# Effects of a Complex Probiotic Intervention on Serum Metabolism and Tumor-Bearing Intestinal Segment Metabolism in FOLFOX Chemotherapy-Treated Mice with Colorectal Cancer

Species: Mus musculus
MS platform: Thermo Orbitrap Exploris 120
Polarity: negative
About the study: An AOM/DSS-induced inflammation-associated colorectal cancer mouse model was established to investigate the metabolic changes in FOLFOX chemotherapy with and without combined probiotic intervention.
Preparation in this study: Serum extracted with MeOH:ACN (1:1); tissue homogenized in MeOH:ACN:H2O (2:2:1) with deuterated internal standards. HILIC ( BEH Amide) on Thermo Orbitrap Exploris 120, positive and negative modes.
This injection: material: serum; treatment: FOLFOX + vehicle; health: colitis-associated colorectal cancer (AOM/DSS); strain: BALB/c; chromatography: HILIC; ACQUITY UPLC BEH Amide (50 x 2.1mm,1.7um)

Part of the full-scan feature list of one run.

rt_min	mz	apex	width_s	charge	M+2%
1.55	1080.512	1.8e5	26	-	-
1.55	347.100	1.8e5	4	-	-
1.55	434.303	1.8e5	7	-	-
1.55	814.569	1.5e5	11	-	-
1.55	496.276	1.4e5	8	-	-
1.55	948.502	1.4e5	7	-	-
1.55	889.509	1.2e5	7	-	-
1.55	902.557	1.2e5	8	-	-
1.55	1169.772	1.2e5	3	-	-
1.55	93.399	1.1e5	9	-	-
1.55	173.004	1.0e5	3	-	-
1.57	1105.515	2.5e5	24	2	-
1.57	1012.014	1.9e5	27	-	-
1.57	766.665	1.8e5	24	-	-
1.57	865.642	1.7e5	9	-	-
1.57	131.071	1.6e5	17	-	-
1.57	1091.766	1.3e5	5	-	-
1.57	339.209	1.2e5	11	-	-
1.58	305.053	6.1e5	6	-	-
1.58	1051.013	3.6e5	29	-	-
1.58	1033.014	3.1e5	29	1	-
1.58	918.007	2.6e5	27	-	-
1.58	916.011	2.1e5	22	-	-
1.58	904.256	2.1e5	25	-	-
1.58	307.050	1.8e5	5	-	-
1.58	552.657	1.8e5	9	-	-
1.58	785.500	1.6e5	22	-	-
1.58	94.070	1.4e5	5	-	-
1.58	1013.756	1.4e5	6	-	-
1.58	640.330	1.4e5	9	-	-
1.58	827.582	1.3e5	7	-	-
1.58	1017.675	1.2e5	5	-	-
1.58	1183.526	1.0e5	7	-	-
1.59	470.279	3.4e5	9	-	-
1.59	94.183	3.2e5	9	-	-
1.59	1077.515	2.6e5	28	-	-
1.59	472.276	2.6e5	7	-	-
1.59	783.503	2.3e5	9	-	-
1.59	797.650	2.1e5	9	-	-
1.59	875.664	1.7e5	11	-	-
